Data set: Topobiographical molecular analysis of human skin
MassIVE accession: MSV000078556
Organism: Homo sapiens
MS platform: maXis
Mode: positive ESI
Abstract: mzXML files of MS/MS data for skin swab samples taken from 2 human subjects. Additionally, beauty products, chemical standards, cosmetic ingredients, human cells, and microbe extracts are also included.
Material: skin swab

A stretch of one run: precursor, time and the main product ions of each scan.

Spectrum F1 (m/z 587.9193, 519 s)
- top [50-100%]: 587.916
- high [15-50%]: 579.399, 579.897
- mid [4-15%]: 173.153, 251.165, 291.223, 365.142, 367.244, 387.292, 451.344, 579.725, 580.457, 581.085, 583.449, 584.402, 584.782, 585.442, 585.946

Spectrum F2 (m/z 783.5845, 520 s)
- top [50-100%]: 780.591, 781.097, 781.595
- high [15-50%]: 115.111, 173.153
- mid [4-15%]: 117.091, 174.156, 175.132, 214.159, 227.196, 233.176, 269.724, 292.215, 365.138, 430.284, 772.583, 779.941, 780.994

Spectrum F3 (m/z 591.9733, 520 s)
- top [50-100%]: 590.392, 591.965
- high [15-50%]: 173.154, 583.443, 588.419, 589.413
- mid [4-15%]: 115.113, 175.139, 184.221, 203.095, 231.103, 231.173, 341.775, 562.965, 582.951, 587.410, 587.925, 588.909

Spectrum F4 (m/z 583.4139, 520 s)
- top [50-100%]: 579.926, 580.428, 580.928, 583.406
- high [15-50%]: 581.429
- mid [4-15%]: 115.112, 173.154, 214.155, 231.197, 243.176, 272.196, 301.219, 571.413, 571.913, 572.413

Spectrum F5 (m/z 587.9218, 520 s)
- top [50-100%]: 115.113, 173.155, 280.191, 579.397, 579.896, 580.896, 584.395, 585.435
- high [15-50%]: 101.060, 115.078, 121.107, 269.725, 313.245, 340.263, 439.747, 521.401, 580.419, 584.900

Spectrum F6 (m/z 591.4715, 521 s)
- top [50-100%]: 580.400, 587.908, 588.415, 588.913, 589.420
- high [15-50%]: 115.113, 173.155, 280.184, 289.103, 293.211, 309.203, 365.143, 463.365, 569.034, 572.915, 579.898, 582.950, 587.956

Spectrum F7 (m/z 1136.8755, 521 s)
- top [50-100%]: 1136.860
- mid [4-15%]: 231.195
- low [0-4%]: 115.115, 117.090, 173.156, 175.133, 216.923, 217.181, 289.241, 347.284, 349.255, 738.394, 785.530, 873.415, 1085.298, 1119.816, 1134.322, 1134.837

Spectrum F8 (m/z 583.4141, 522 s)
- top [50-100%]: 579.927, 580.428, 580.929, 583.406
- high [15-50%]: 571.913, 581.430
- mid [4-15%]: 115.113, 173.154, 185.133, 214.155, 231.196, 243.177, 272.197, 272.699, 571.412, 572.416

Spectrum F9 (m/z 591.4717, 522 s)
- top [50-100%]: 591.464
- high [15-50%]: 579.897, 582.949, 583.456, 588.412, 588.916
- mid [4-15%]: 115.112, 141.114, 173.155, 231.200, 289.233, 310.203, 347.281, 580.920, 583.956, 587.909, 589.395, 589.889

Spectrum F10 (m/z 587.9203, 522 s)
- top [50-100%]: 587.915
- high [15-50%]: 173.154, 579.399, 579.905, 584.407
- mid [4-15%]: 115.109, 117.100, 201.108, 202.114, 231.195, 251.151, 284.232, 342.268, 424.215, 575.926, 580.395, 582.946, 583.447

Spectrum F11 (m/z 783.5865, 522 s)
- top [50-100%]: 780.594, 781.097, 781.596
- high [15-50%]: 173.154
- mid [4-15%]: 115.079, 115.111, 117.089, 175.134, 231.196, 233.175, 269.722, 311.218, 365.137, 429.287

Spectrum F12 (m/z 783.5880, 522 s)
- top [50-100%]: 780.594, 781.095, 781.596
- high [15-50%]: 117.090
- mid [4-15%]: 173.153, 175.132, 231.194, 255.231, 298.739, 365.136, 773.091

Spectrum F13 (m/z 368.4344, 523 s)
- top [50-100%]: 366.139
- high [15-50%]: 107.965, 214.957, 220.959, 225.113, 308.905, 333.239, 366.239
- mid [4-15%]: 365.137

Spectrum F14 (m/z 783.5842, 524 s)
- top [50-100%]: 780.595, 781.097, 783.575
- high [15-50%]: 781.596
- mid [4-15%]: 115.111, 117.091, 173.154, 227.203, 231.197, 233.175, 255.233, 365.139, 427.291, 772.083, 774.573, 781.182

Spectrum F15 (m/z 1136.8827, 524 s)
- top [50-100%]: 115.113, 173.157, 231.197, 233.170, 289.248, 291.216, 347.274, 357.206, 374.834, 425.792, 582.898, 687.430, 1119.825, 1121.828
- high [15-50%]: 117.089, 174.162, 457.295, 561.508

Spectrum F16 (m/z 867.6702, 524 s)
- top [50-100%]: 117.091, 173.154
- high [15-50%]: 115.111, 174.153, 175.132, 231.198, 233.175, 234.184, 255.228, 283.264, 399.246, 465.348, 554.412, 561.903, 582.387, 736.444, 859.664, 864.541

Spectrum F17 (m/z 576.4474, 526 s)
- top [50-100%]: 568.933
- high [15-50%]: 173.154, 175.135, 569.436, 569.935, 571.411
- mid [4-15%]: 115.112, 117.092, 159.139, 231.192, 233.176, 241.199, 269.722, 289.235, 291.212, 298.741, 301.222, 356.787

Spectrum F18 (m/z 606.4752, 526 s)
- top [50-100%]: 606.466
- high [15-50%]: 173.148, 227.198, 597.953, 598.451, 598.961, 603.416, 604.428
- mid [4-15%]: 136.089, 137.106, 141.130, 269.717, 299.237, 336.769, 359.766, 595.397, 598.526, 599.002

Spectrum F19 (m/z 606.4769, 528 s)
- top [50-100%]: 606.470
- high [15-50%]: 597.957, 598.456
- mid [4-15%]: 115.113, 117.092, 173.154, 231.194, 233.176, 598.956, 600.430, 600.938
- low [0-4%]: 175.133, 243.178, 289.239, 298.743, 330.241, 359.249, 599.454

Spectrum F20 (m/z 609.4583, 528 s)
- top [50-100%]: 597.954, 606.467, 606.971, 607.469
- high [15-50%]: 173.154, 231.194, 598.456, 600.929
- mid [4-15%]: 115.112, 117.091, 233.171, 291.219, 298.741, 347.275, 598.957, 600.429, 601.434, 606.572

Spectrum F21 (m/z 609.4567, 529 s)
- top [50-100%]: 606.469, 606.971, 609.450
- high [15-50%]: 597.955, 598.458, 607.472
- mid [4-15%]: 115.112, 117.092, 173.154, 175.133, 231.195, 233.175, 269.719, 298.740, 301.218, 598.958, 600.434, 600.937

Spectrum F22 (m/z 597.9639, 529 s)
- top [50-100%]: 597.956
- high [15-50%]: 115.111, 173.155, 231.196, 233.173, 269.720, 298.742
- mid [4-15%]: 117.092, 141.112, 175.131, 243.181, 272.197, 289.237, 292.219, 299.239, 327.762, 330.235, 347.276

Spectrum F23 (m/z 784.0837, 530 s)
- top [50-100%]: 780.595, 781.095, 781.595
- high [15-50%]: 173.153, 782.099, 784.076
- mid [4-15%]: 115.112, 117.093, 175.135, 231.197, 365.137, 772.090

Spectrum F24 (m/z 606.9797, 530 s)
- top [50-100%]: 606.971
- high [15-50%]: 173.154, 597.954, 598.456
- mid [4-15%]: 115.113, 117.092, 175.134, 231.196, 269.720, 298.741, 598.959, 600.432, 600.936
- low [0-4%]: 115.076, 233.176, 301.217, 327.759, 599.462

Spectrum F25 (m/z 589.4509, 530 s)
- top [50-100%]: 173.154
- high [15-50%]: 115.078, 115.113, 117.092, 175.134, 176.134, 231.196, 232.196, 233.175, 291.219, 330.737, 337.108, 586.437, 587.748
- mid [4-15%]: 234.170, 365.132, 503.351, 524.370

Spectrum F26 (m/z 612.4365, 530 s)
- top [50-100%]: 608.947, 609.450, 609.949
- high [15-50%]: 610.450
- mid [4-15%]: 115.113, 173.154, 214.155, 243.177, 272.197, 301.218, 600.434, 600.936, 601.433

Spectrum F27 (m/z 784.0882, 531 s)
- top [50-100%]: 780.595, 781.094, 781.598
- high [15-50%]: 782.101
- mid [4-15%]: 115.113, 117.091, 173.154, 175.133, 231.193, 233.176, 298.739, 365.137, 429.286, 772.583, 775.049

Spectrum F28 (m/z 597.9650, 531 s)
- top [50-100%]: 173.154, 231.196, 269.718
- high [15-50%]: 115.113, 117.091, 233.176, 289.237, 298.741, 301.218, 327.763, 356.783
- mid [4-15%]: 175.134, 232.199, 241.200, 243.178, 272.198, 347.277, 405.322

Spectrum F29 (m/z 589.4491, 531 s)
- top [50-100%]: 173.154
- high [15-50%]: 115.111, 117.092, 174.155, 175.135, 231.195, 233.176, 291.217, 349.259, 407.300
- mid [4-15%]: 234.173, 261.205, 289.244, 292.218, 309.227, 541.400, 581.423, 589.446

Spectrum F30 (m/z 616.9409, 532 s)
- top [50-100%]: 616.932
- mid [4-15%]: 155.139, 173.155, 174.157, 231.189, 327.753, 361.933, 385.807, 387.218, 438.684, 577.408, 580.357, 597.956, 608.919, 611.970, 612.926, 613.434, 613.934

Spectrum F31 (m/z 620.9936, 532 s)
- top [50-100%]: 619.412, 620.987
- high [15-50%]: 611.969, 617.433, 617.935
- mid [4-15%]: 121.105, 175.136, 201.118, 232.199, 312.754, 342.246, 356.782, 405.321, 474.334, 608.920, 612.460, 612.976, 618.433

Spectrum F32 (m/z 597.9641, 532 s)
- top [50-100%]: 173.154, 597.955
- high [15-50%]: 115.112, 117.091, 231.196, 233.176, 269.720, 289.238, 298.740, 327.760
- mid [4-15%]: 174.157, 175.132, 214.156, 243.176, 270.222, 272.197, 301.220, 356.782

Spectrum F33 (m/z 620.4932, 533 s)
- top [50-100%]: 617.432, 617.934
- high [15-50%]: 269.724, 611.968, 616.933, 618.437, 618.940
- mid [4-15%]: 117.093, 173.152, 207.027, 231.193, 291.145, 298.744, 305.091, 598.456, 608.923, 617.801, 618.895

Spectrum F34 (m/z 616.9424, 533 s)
- top [50-100%]: 616.934
- mid [4-15%]: 135.005, 231.196, 251.167, 307.098, 338.717, 597.953, 608.420, 609.423, 609.921, 612.481, 612.931, 613.423, 613.481, 613.932
- low [0-4%]: 148.976, 266.855, 280.188

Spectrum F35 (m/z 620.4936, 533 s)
- top [50-100%]: 620.484
- high [15-50%]: 616.931, 617.431, 617.936, 618.430
- mid [4-15%]: 115.111, 173.154, 174.161, 231.194, 280.182, 327.260, 598.456, 608.923, 611.971, 612.479, 612.964, 618.898, 618.941

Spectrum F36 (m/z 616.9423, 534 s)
- top [50-100%]: 616.934
- high [15-50%]: 608.424, 608.920, 609.430
- mid [4-15%]: 173.152, 231.195, 368.251, 454.807, 482.880, 597.960, 598.462, 611.968, 612.926, 613.428, 613.922, 614.419, 614.465, 615.438

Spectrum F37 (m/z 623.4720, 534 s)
- top [50-100%]: 620.484, 620.986, 621.488
- high [15-50%]: 597.953, 619.915, 620.413, 623.464
- mid [4-15%]: 115.113, 173.154, 289.236, 301.226, 312.759, 331.228, 598.453, 611.975, 612.476, 620.914, 621.413

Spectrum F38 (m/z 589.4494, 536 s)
- top [50-100%]: 173.154
- high [15-50%]: 115.112, 117.091, 175.133, 231.197, 233.174, 289.235, 291.218, 349.259
- mid [4-15%]: 131.107, 159.137, 173.119, 234.179, 350.256, 407.308, 582.436, 586.107, 586.433

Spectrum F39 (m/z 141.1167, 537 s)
- top [50-100%]: 141.115
- high [15-50%]: 112.087
- mid [4-15%]: 88.915, 98.072, 115.969, 125.024

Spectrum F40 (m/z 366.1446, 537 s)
- top [50-100%]: 144.925, 238.924, 243.095, 243.118, 247.240

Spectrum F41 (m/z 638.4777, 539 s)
- top [50-100%]: 635.488, 635.990, 636.491
- high [15-50%]: 627.477
- mid [4-15%]: 115.111, 117.090, 173.153, 175.132, 231.198, 233.177, 301.221, 328.255, 347.273, 369.255, 626.974, 627.982, 628.486, 629.472

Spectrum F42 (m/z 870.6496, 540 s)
- top [50-100%]: 867.657, 868.158, 868.659
- high [15-50%]: 115.113, 117.091, 173.152
- mid [4-15%]: 174.146, 175.133, 186.148, 212.179, 231.193, 233.174, 311.216, 369.257, 387.273, 862.812, 867.791, 868.482

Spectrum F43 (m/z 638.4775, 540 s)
- top [50-100%]: 635.488, 635.991
- high [15-50%]: 173.154, 626.977, 627.474, 636.492
- mid [4-15%]: 115.113, 117.091, 231.195, 233.174, 371.236, 487.321, 627.978, 629.452, 629.959

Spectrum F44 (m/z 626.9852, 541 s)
- top [50-100%]: 173.154, 231.196, 624.796
- high [15-50%]: 115.113, 117.091, 175.134, 233.176, 243.175, 269.719, 270.222, 272.198, 289.235, 298.741, 301.216, 327.762, 356.780, 625.129, 625.466

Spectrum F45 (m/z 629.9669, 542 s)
- top [50-100%]: 173.153, 626.977, 627.477, 627.978
- high [15-50%]: 115.113, 231.195, 233.174, 241.197, 269.720, 272.197, 291.218, 298.740, 327.762, 405.319, 626.783
- mid [4-15%]: 175.131, 299.237, 328.262

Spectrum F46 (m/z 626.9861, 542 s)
- top [50-100%]: 173.154, 626.977
- high [15-50%]: 115.112, 231.195, 233.175, 269.719, 298.740
- mid [4-15%]: 117.090, 174.155, 175.133, 214.158, 241.202, 243.178, 272.197, 289.238, 291.220, 299.239, 327.763

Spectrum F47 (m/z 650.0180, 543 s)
- top [50-100%]: 650.008
- high [15-50%]: 173.153, 337.105, 642.001, 646.457, 646.941, 647.451, 648.431
- mid [4-15%]: 115.113, 117.092, 231.198, 329.220, 338.101, 532.385, 626.984, 637.946, 643.948, 647.992

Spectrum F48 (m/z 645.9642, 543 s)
- top [50-100%]: 115.111, 270.224, 503.311, 637.443, 637.944, 641.529, 641.944, 642.458, 642.951
- high [15-50%]: 227.203, 307.147, 445.256, 541.451, 561.373, 585.402, 627.018, 644.417, 644.461

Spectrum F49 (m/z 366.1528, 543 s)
- top [50-100%]: 204.856, 216.081, 232.899, 243.104, 301.204, 334.682

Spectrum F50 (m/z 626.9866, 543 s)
- top [50-100%]: 173.154
- high [15-50%]: 115.113, 117.092, 174.158, 231.196, 233.175, 269.720, 298.741, 299.242, 327.761
- mid [4-15%]: 175.134, 243.176, 270.223, 272.198, 289.239, 347.276, 356.781, 405.321

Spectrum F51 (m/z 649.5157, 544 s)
- top [50-100%]: 337.101, 645.954, 646.455, 646.957
- high [15-50%]: 117.090, 173.152, 289.241, 637.945, 640.994, 647.449, 647.960
- mid [4-15%]: 231.195, 233.176, 251.163, 309.230, 579.328, 641.497, 641.995

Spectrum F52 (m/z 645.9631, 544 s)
- top [50-100%]: 645.956
- high [15-50%]: 233.176, 642.457
- mid [4-15%]: 115.110, 173.155, 191.112, 267.229, 280.191, 454.837, 637.435, 637.940, 638.385, 638.446, 638.965, 641.951, 642.833, 642.954, 643.478

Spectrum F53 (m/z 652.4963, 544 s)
- top [50-100%]: 649.504, 650.007, 650.507
- high [15-50%]: 115.111, 337.109, 648.929, 649.431, 649.938
- mid [4-15%]: 173.153, 298.749, 338.102, 339.105, 367.260, 463.369, 626.983, 640.996, 641.484, 650.426

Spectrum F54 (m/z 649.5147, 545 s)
- top [50-100%]: 649.506
- high [15-50%]: 645.951, 646.457, 646.955
- mid [4-15%]: 115.112, 117.092, 137.132, 173.155, 233.175, 280.188, 309.709, 337.110, 338.109, 365.139, 637.437, 641.476, 647.462, 647.939

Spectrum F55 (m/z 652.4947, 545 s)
- top [50-100%]: 649.505, 650.008
- high [15-50%]: 648.930, 649.430, 649.937, 650.506
- mid [4-15%]: 117.091, 173.154, 263.869, 272.188, 298.742, 337.108, 394.802, 627.486, 641.004, 641.993, 642.495, 647.696

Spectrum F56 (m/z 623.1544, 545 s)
- top [50-100%]: 173.153, 269.720, 298.741, 327.762
- high [15-50%]: 115.113, 117.092, 175.133, 231.196, 233.174, 289.233, 291.217, 347.278, 405.319
- mid [4-15%]: 232.186, 241.202, 328.265, 356.784, 618.464

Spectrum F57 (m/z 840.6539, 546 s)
- top [50-100%]: 227.202, 840.643
- mid [4-15%]: 107.048, 117.090, 173.127, 204.154, 228.207, 233.196, 250.917, 255.228, 328.264, 337.094, 413.182, 457.835, 558.417, 640.446, 697.013, 837.646

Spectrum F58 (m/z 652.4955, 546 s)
- top [50-100%]: 649.508, 650.007
- high [15-50%]: 648.929, 649.428, 650.507
- mid [4-15%]: 115.113, 231.191, 269.718, 289.236, 312.743, 337.107, 338.110, 480.838, 626.965, 641.493, 648.425, 649.942, 650.930

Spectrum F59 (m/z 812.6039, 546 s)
- top [50-100%]: 810.112
- high [15-50%]: 115.111, 640.439, 809.612, 810.622, 812.596
- mid [4-15%]: 171.140, 185.137, 272.202, 284.272, 421.233, 482.366, 581.406, 640.948, 641.451, 729.232, 795.535, 809.356

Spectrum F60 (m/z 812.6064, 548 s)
- top [50-100%]: 809.614, 810.117, 812.595
- high [15-50%]: 115.112, 810.618
- mid [4-15%]: 117.092, 171.140, 173.153, 231.195, 233.179, 479.365, 640.442, 641.976, 642.631, 801.105, 803.597, 809.033, 810.548
